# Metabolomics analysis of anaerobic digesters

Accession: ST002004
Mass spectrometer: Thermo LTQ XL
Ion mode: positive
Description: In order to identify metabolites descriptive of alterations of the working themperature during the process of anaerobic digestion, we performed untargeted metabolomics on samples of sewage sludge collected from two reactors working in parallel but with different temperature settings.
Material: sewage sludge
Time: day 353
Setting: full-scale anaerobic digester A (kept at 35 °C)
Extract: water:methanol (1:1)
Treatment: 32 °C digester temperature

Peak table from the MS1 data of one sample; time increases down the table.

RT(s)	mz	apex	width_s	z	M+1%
765	270.093	8.3e3	8	-	-
765	286.127	1.1e4	4	-	-
766	331.080	9.8e3	11	-	-
767	59.059	3.0e4	16	-	-
768	288.202	1.8e4	21	-	-
768	78.955	8.4e3	7	-	-
769	286.122	4.7e4	28	-	-
769	286.107	4.2e4	9	-	-
769	204.141	3.0e4	13	-	-
769	308.103	2.3e4	24	-	-
769	611.174	1.1e4	8	-	-
769	179.035	1.1e4	12	-	-
770	165.109	8.4e4	7	-	-
770	268.103	2.3e4	27	-	-
770	288.117	2.3e4	19	-	-
770	324.076	1.9e4	28	-	-
770	260.928	8.2e3	17	-	-
770	261.087	8.0e3	6	-	-
771	101.070	3.5e4	35	-	-
772	98.919	1.4e4	12	-	-
772	286.128	1.1e4	8	-	-
773	64.016	3.9e4	4	-	-
773	268.098	2.1e4	16	-	-
773	308.089	1.7e4	12	-	-
773	151.096	1.2e4	30	-	-
773	206.046	1.2e4	10	-	-
773	82.945	9.5e3	12	-	-
773	214.083	1.8e4	14	-	-
774	288.110	1.4e5	113	-	-
774	82.026	2.6e4	19	-	-
775	364.091	3.4e4	68	-	-
775	118.086	3.1e4	19	-	-
775	77.071	1.9e4	20	-	-
775	193.143	1.2e4	8	-	-
775	384.026	1.2e4	13	-	-
775	362.025	1.1e4	21	-	-
775	306.263	9.6e3	8	-	-
775	368.050	8.9e3	5	-	-
775	466.623	8.2e3	12	-	-
775	261.130	7.9e3	4	-	-
